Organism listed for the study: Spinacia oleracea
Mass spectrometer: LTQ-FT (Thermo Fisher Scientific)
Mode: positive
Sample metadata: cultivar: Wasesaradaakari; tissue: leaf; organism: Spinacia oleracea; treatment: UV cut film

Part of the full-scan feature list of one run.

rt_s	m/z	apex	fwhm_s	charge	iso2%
1661	425.282	1.4e4	36	-	-
1661	173.699	1.2e4	13	-	-
1661	173.697	1.2e4	7	-	-
1661	932.341	1.1e4	10	-	-
1661	347.071	1.0e4	10	-	-
1661	1071.460	9.9e3	22	-	-
1661	1331.008	8.8e3	10	-	-
1662	1105.708	2.1e4	21	-	-
1662	1382.102	2.0e4	31	-	-
1662	368.580	1.3e4	23	-	-
1664	691.098	2.6e4	15	-	-
1664	614.312	2.4e4	17	-	-
1664	789.825	2.0e4	10	-	-
1664	552.882	1.9e4	24	-	-
1664	1382.143	1.5e4	24	-	-
1664	502.620	1.5e4	22	-	-
1664	460.736	1.4e4	24	-	-
1664	810.859	1.4e4	8	-	-
1664	394.922	1.0e4	17	-	-
1664	368.589	9.4e3	21	-	-
1666	394.918	1.4e4	26	-	-
1666	425.298	1.2e4	19	-	-
1668	541.282	1.7e4	9	-	-
1668	932.783	1.6e4	14	-	-
1668	1070.459	1.3e4	22	-	-
1668	345.544	8.5e3	8	-	-
1669	1120.558	1.3e4	7	-	-
1669	1105.536	1.0e4	16	-	-
1671	1233.557	1.1e4	20	1	-
1671	551.353	1.0e4	35	-	-
1673	691.110	2.7e4	9	-	-
1673	614.321	2.7e4	18	-	-
1673	552.890	2.2e4	14	-	-
1673	460.745	1.6e4	11	-	-
1673	1105.757	1.4e4	12	-	-
1673	921.467	1.2e4	17	-	-
1673	818.910	8.4e3	9	-	-
1675	957.471	2.7e4	9	1	18
1675	503.338	2.2e4	9	1	-
1675	1089.514	2.1e4	9	-	-
1675	691.086	1.9e4	15	-	-
1675	789.810	1.5e4	15	-	-
1675	825.429	1.4e4	11	-	-
1675	502.609	1.2e4	24	-	-
1675	381.036	1.1e4	25	-	-
1676	308.001	1.4e4	18	-	-
1676	552.873	1.4e4	31	-	-
1680	843.200	1.3e4	5	-	-
1680	921.413	1.1e4	18	-	-
1682	998.256	2.1e4	7	3	-
1682	552.857	1.5e4	22	-	-
1682	789.787	1.5e4	13	-	-
1682	551.353	1.2e4	22	-	-
1682	932.351	8.3e3	18	-	-
1684	502.600	1.0e4	18	-	-
1686	304.640	8.3e3	20	-	-
1688	861.510	2.8e4	11	1	-
1688	1120.558	2.8e4	9	1	-
1688	350.117	2.6e4	43	-	-
1688	825.428	2.2e4	9	1	-
1688	541.282	2.1e4	26	-	-
1688	971.489	1.6e4	9	-	-
1688	308.001	1.4e4	14	-	-
1688	309.998	1.4e4	61	-	-
1688	957.473	1.2e4	9	-	-
1691	502.593	1.4e4	20	-	-
1698	789.777	1.5e4	13	-	-
1698	460.711	1.3e4	22	-	-
1698	1307.597	8.2e3	7	-	-
1698	249.206	8.2e3	25	-	-
1700	236.184	2.7e4	14	-	-
1700	1139.656	2.0e4	33	1	-
1700	469.354	2.0e4	37	-	-
1700	381.036	1.3e4	24	-	-
1700	425.264	1.1e4	14	-	-
1702	691.050	2.0e4	7	-	-
1702	552.840	1.7e4	11	-	-
1702	502.584	1.2e4	23	-	-
1702	1382.055	1.2e4	11	-	-
1702	425.267	1.0e4	12	-	-
1702	1105.658	9.7e3	18	-	-
1702	460.703	9.6e3	11	-	-
1704	614.267	1.9e4	23	-	-
1704	789.761	1.5e4	14	-	-
1704	394.888	1.1e4	18	-	-
1709	252.549	1.8e4	8	-	-
1709	1113.374	1.3e4	8	1	-
1709	810.624	8.4e3	15	3	-
1709	1062.462	8.1e3	6	-	-
1710	691.074	2.3e4	8	-	-
1710	394.904	1.5e4	10	-	-
1710	460.721	1.3e4	11	-	-
1712	236.184	2.6e4	21	-	-
1712	374.160	2.1e4	8	-	-
1712	178.372	1.2e4	5	-	-
1715	614.298	2.3e4	19	-	-
1715	502.613	1.5e4	10	-	-
1715	921.443	1.3e4	10	-	-
1715	268.056	1.1e4	10	-	-
1715	359.077	1.0e4	8	-	-
1715	1055.197	1.0e4	13	-	-
1715	460.739	9.9e3	10	-	-
1715	535.088	9.5e3	10	-	-
1717	267.558	2.4e4	10	-	-
1717	789.778	2.3e4	10	-	-
1717	502.594	2.0e4	22	-	-
1717	394.894	1.6e4	17	-	-
1717	534.603	1.5e4	8	-	-
1717	425.270	1.4e4	12	-	-
1717	394.889	9.5e3	13	-	-
1717	368.567	9.5e3	13	-	-
1717	691.040	8.2e3	15	-	-
1718	552.851	2.5e4	15	-	-
1718	460.712	1.8e4	27	-	-
1718	394.898	1.8e4	25	-	-
1718	425.274	1.8e4	21	-	-
1718	1077.468	1.4e4	13	2	-
1718	368.571	1.3e4	16	-	-
1718	345.536	8.9e3	21	-	-
1720	394.906	1.4e4	22	-	-
1720	823.377	1.2e4	19	-	-
1720	551.854	1.1e4	19	-	-
1722	236.184	2.4e4	34	-	-
1722	541.282	1.9e4	39	-	-
1722	425.282	1.5e4	17	-	-
1722	309.998	1.4e4	24	-	-
1724	810.293	1.0e4	14	-	-
1727	552.867	1.8e4	22	-	-
1727	485.288	8.3e3	14	-	-
1727	266.233	8.3e3	57	-	-
1729	691.084	1.9e4	11	-	-
1730	469.354	2.4e4	31	-	-
1730	691.108	1.3e4	7	-	-
1730	739.340	9.9e3	7	-	-
1732	551.353	1.9e4	17	-	-
1732	1204.881	1.4e4	11	-	-
1732	1204.630	1.4e4	11	2	-
1732	541.614	9.6e3	33	-	-
1732	502.620	9.5e3	7	-	-
1732	378.030	8.5e3	30	-	-
1732	963.902	8.2e3	9	-	-
1732	1205.379	8.0e3	7	-	-
1736	691.070	2.3e4	7	-	-
1736	614.288	2.3e4	23	-	-
1736	789.792	1.9e4	9	-	-
1736	394.901	1.5e4	5	-	-
1736	502.601	1.5e4	23	-	-
1736	425.277	1.4e4	9	-	-
1736	1202.024	1.3e4	9	-	-
1736	921.418	1.2e4	11	-	-
1736	344.150	1.2e4	11	-	-
1736	692.535	1.1e4	17	-	-
1736	971.455	9.3e3	16	-	-
1736	963.705	8.0e3	11	-	-
1738	502.606	1.3e4	44	-	-
1738	1211.686	1.3e4	20	-	-
1738	539.589	9.4e3	20	-	-
1739	692.966	1.7e4	15	-	-
1739	403.978	8.8e3	15	-	-
1739	1211.936	8.5e3	15	-	-
1739	359.729	8.4e3	83	-	-
1739	404.062	8.0e3	15	-	-
1741	691.091	2.8e4	11	-	-
1741	614.305	2.8e4	13	-	-
1741	552.876	2.5e4	13	-	-
1741	1042.731	2.4e4	10	3	-
1741	789.813	2.3e4	15	-	-
1741	394.914	1.8e4	13	-	-
1741	692.680	1.8e4	22	-	-
1741	425.292	1.8e4	18	-	-
1741	502.616	1.6e4	15	-	-
1741	460.731	1.6e4	8	-	-
1741	921.444	1.6e4	10	-	-
1741	1105.722	1.6e4	13	-	-
1741	308.001	1.5e4	25	-	-
1741	1382.140	1.4e4	8	-	-
1741	368.588	1.1e4	13	-	-
1741	359.735	1.1e4	20	-	-
1741	539.604	9.6e3	31	-	-
1741	215.841	9.1e3	22	-	-
1741	808.264	8.6e3	18	-	-
1741	815.788	8.4e3	13	3	-
1741	179.868	8.1e3	38	-	-
1743	692.823	1.7e4	18	-	-
1743	1042.563	1.5e4	8	3	-
1743	807.764	1.0e4	24	3	-
1743	269.800	9.7e3	52	-	-
1743	1211.183	8.3e3	17	-	-
1745	691.106	1.9e4	11	-	-
1745	552.887	1.3e4	13	-	-
1745	539.595	9.0e3	84	-	-
1745	815.956	8.8e3	18	3	-
1745	189.017	8.6e3	41	-	-
1745	203.098	8.3e3	36	-	-
1747	394.917	1.4e4	13	-	-
1747	692.538	1.3e4	11	-	-
1747	816.456	1.0e4	21	-	-
1747	378.030	8.9e3	22	-	-
1749	693.110	8.3e3	22	-	-
1751	614.289	2.2e4	9	-	-
1751	552.861	2.1e4	21	-	-
1751	541.282	2.0e4	29	-	-
1751	789.794	2.0e4	17	-	-
1751	394.904	1.7e4	9	-	-
1751	502.591	1.6e4	77	-	-
1751	460.721	1.3e4	23	-	-
1751	425.274	1.3e4	15	-	-
1751	359.734	9.0e3	64	-	-
1751	933.268	8.9e3	7	-	-
1753	691.074	2.4e4	22	-	-
1753	723.838	1.9e4	11	-	-
1753	724.124	1.8e4	15	-	-
1753	1012.569	1.7e4	19	-	-
1753	308.001	1.6e4	13	-	-
1753	269.802	9.5e3	37	-	-
1753	846.974	8.3e3	17	3	-
1754	723.981	2.0e4	11	-	-
1754	691.086	1.9e4	15	-	-
1754	852.473	1.4e4	13	-	-
1754	425.287	1.2e4	34	-	-
1754	844.279	1.1e4	15	-	-
1754	852.306	1.1e4	11	3	-
1754	368.583	9.4e3	15	-	-
1754	382.030	8.7e3	9	-	-
1754	351.121	8.5e3	42	-	-
1756	1279.591	9.1e3	7	-	-
1756	724.410	8.6e3	15	-	-
1758	614.274	1.9e4	19	-	-
1758	691.057	1.8e4	11	-	-
1758	460.711	9.2e3	7	-	-
1758	394.892	9.1e3	15	-	-
1758	724.267	8.1e3	11	-	-
1760	723.695	1.3e4	19	-	-
1760	359.739	8.3e3	64	-	-
1762	485.288	9.2e3	30	-	-
1764	789.821	8.4e3	17	-	-
1766	614.318	1.6e4	11	-	-
1766	789.833	1.2e4	11	-	-
1766	460.742	1.0e4	17	-	-
1766	425.299	9.3e3	15	-	-
1766	921.459	8.6e3	11	-	-
1769	810.387	2.4e4	427	1	-
1769	236.184	2.3e4	9	-	-
1769	691.068	1.9e4	15	-	-
1769	844.812	1.6e4	11	-	-
1769	789.789	1.4e4	9	-	-
1769	308.001	1.4e4	17	-	-
1771	839.409	2.5e4	8	1	-
1773	425.273	1.0e4	9	-	-
1773	382.030	8.3e3	22	-	-
1775	405.207	9.6e3	279	-	-
1777	789.762	1.3e4	11	-	-
1777	394.889	1.2e4	40	-	-
1777	425.264	9.8e3	6	-	-
1779	921.401	1.1e4	27	-	-
1779	460.704	1.0e4	24	-	-
1781	309.998	1.4e4	24	1	-
1781	921.426	9.7e3	5	-	-
1782	789.800	1.2e4	27	-	-
1782	394.893	1.0e4	18	-	-
1782	541.616	8.6e3	44	-	-
1784	460.710	9.0e3	16	-	-
1786	691.046	1.9e4	24	-	-
1786	614.266	1.8e4	22	-	-
1786	552.841	1.6e4	42	-	-
1786	308.001	1.5e4	11	-	-
1786	502.584	1.0e4	24	-	-
1786	304.640	9.2e3	78	-	-
1791	266.233	8.6e3	26	-	-
1793	524.263	1.1e4	7	-	-
1795	691.035	1.6e4	13	-	-
1795	308.001	1.3e4	11	-	-
1795	552.832	1.2e4	20	-	-
1797	691.079	1.8e4	24	-	-
1797	425.287	1.0e4	27	-	-
1799	614.298	1.7e4	20	-	-
1799	502.610	9.8e3	27	-	-
1802	1045.568	2.2e4	16	-	-
1802	1044.566	1.2e4	13	-	-
1802	610.270	1.0e4	81	-	-
1806	1045.768	1.6e4	16	-	-
1806	812.420	1.5e4	150	-	-
1806	309.998	1.4e4	36	-	-
1806	1382.068	1.1e4	25	-	-
1808	921.414	1.3e4	40	-	-
1808	1105.682	1.2e4	20	-	-
1808	551.854	1.2e4	64	-	-
1808	425.277	1.2e4	9	-	-
1810	691.046	2.0e4	14	-	-
1810	1155.843	1.1e4	7	3	-
1811	871.135	1.0e4	20	-	-
1811	541.275	8.0e3	12	-	-
1813	349.578	1.8e4	9	2	-
1813	311.222	1.5e4	9	-	-
1813	1397.307	1.4e4	7	-	-
1813	233.057	1.2e4	7	-	-
1813	1382.092	1.2e4	31	-	-
1813	974.531	1.1e4	9	1	-
1813	1307.432	9.7e3	9	1	-
1813	382.030	9.3e3	106	-	-
1813	657.459	8.5e3	9	-	-
1813	521.093	8.2e3	53	-	-
1817	691.070	2.1e4	26	-	-
1817	789.789	1.7e4	31	-	-
1817	502.601	1.3e4	27	-	-
1817	394.902	1.2e4	22	-	-
1820	541.282	2.2e4	86	-	-
1820	691.053	1.8e4	13	-	-
1820	547.146	1.2e4	7	-	-
1820	249.206	8.2e3	16	-	-
1822	308.001	1.3e4	33	-	-
1822	1277.584	1.2e4	9	-	-
1824	304.640	9.6e3	66	-	-
1824	996.356	9.3e3	9	-	-
1824	996.154	9.1e3	18	-	-
1826	614.255	1.9e4	13	-	-
1826	691.036	1.9e4	5	-	-
1826	552.831	1.7e4	11	-	-
1826	789.755	1.5e4	13	-	-
1826	381.036	1.3e4	400	-	-
1826	368.556	8.4e3	9	-	-
1828	236.184	2.3e4	18	-	-
1830	347.076	2.0e4	9	1	-
1830	378.030	8.6e3	73	-	-
1831	669.147	1.1e4	9	1	-
1833	470.358	1.0e4	52	-	-
1837	614.276	1.9e4	19	-	-
1837	552.850	1.7e4	17	-	-
1837	789.774	1.6e4	13	-	-
1837	308.001	1.3e4	9	-	-
1837	394.895	1.2e4	15	-	-
1837	425.270	1.2e4	15	-	-
1837	394.900	9.6e3	17	-	-
1839	541.282	2.6e4	30	-	-
1839	394.890	1.0e4	15	-	-
1839	460.704	9.1e3	17	-	-
1841	552.840	1.3e4	15	-	-
1841	502.584	1.1e4	15	-	-
1843	236.184	2.2e4	15	-	-
1843	691.057	2.0e4	20	-	-
1843	921.398	1.3e4	19	-	-
1843	1105.673	1.3e4	17	-	-
1843	502.591	1.1e4	21	-	-
1843	460.710	1.1e4	17	-	-
1846	691.036	1.7e4	15	-	-
1846	614.256	1.7e4	13	-	-
1846	309.998	1.3e4	26	-	-
1848	789.752	1.5e4	9	-	-
1848	394.883	1.2e4	11	-	-
1848	460.695	1.1e4	9	-	-
1850	699.157	2.3e4	13	1	-
1850	308.001	1.3e4	11	-	-
1852	789.796	1.3e4	33	-	-
1852	921.426	9.3e3	15	-	-
1854	789.784	1.5e4	26	-	-
1854	921.411	1.3e4	16	-	-
1854	425.275	1.2e4	37	-	-
1854	1105.692	1.2e4	11	-	-
1855	614.285	2.0e4	15	-	-
1855	308.001	1.5e4	13	-	-
1855	1382.103	1.2e4	13	-	-
1857	541.614	9.0e3	31	-	-
1859	691.068	2.0e4	13	-	-
1859	394.901	1.4e4	9	-	-
1859	378.030	8.1e3	22	-	-
1861	541.282	2.2e4	31	-	-
1861	1105.713	1.1e4	13	-	-
1863	460.704	1.1e4	16	-	-
1866	614.308	1.5e4	11	-	-
1866	394.914	1.0e4	18	-	-
1866	460.732	9.6e3	13	-	-
1868	460.724	9.0e3	24	-	-
1872	653.151	1.3e4	11	1	-
1872	425.276	8.9e3	15	-	-
1874	1240.945	2.5e4	20	-	-
1874	614.278	1.8e4	24	-	-
1874	827.465	1.8e4	15	3	-
1874	502.602	1.2e4	29	-	-
1874	460.717	1.2e4	26	-	-
1874	304.640	1.0e4	24	-	-
1874	394.901	9.8e3	15	-	-
1876	827.631	1.8e4	15	3	-
1876	552.851	1.5e4	15	-	-
1876	309.998	1.4e4	31	-	-
1876	541.274	1.0e4	9	-	-
1876	460.712	9.5e3	18	-	-
1876	996.557	9.2e3	16	-	-
1876	1002.755	8.9e3	20	-	-
1876	551.855	8.4e3	20	-	-
1877	992.912	1.2e4	18	-	-
1877	1002.552	1.1e4	20	-	-
1877	1002.956	1.0e4	15	-	-
1877	996.156	9.7e3	24	-	-
1877	993.316	8.8e3	16	-	-
1877	269.803	8.1e3	107	-	-
1879	1241.447	1.7e4	18	-	-
1879	789.776	1.6e4	20	-	-
1879	394.892	1.3e4	41	-	-
1879	1382.070	1.3e4	24	-	-
1879	921.397	1.3e4	39	-	-
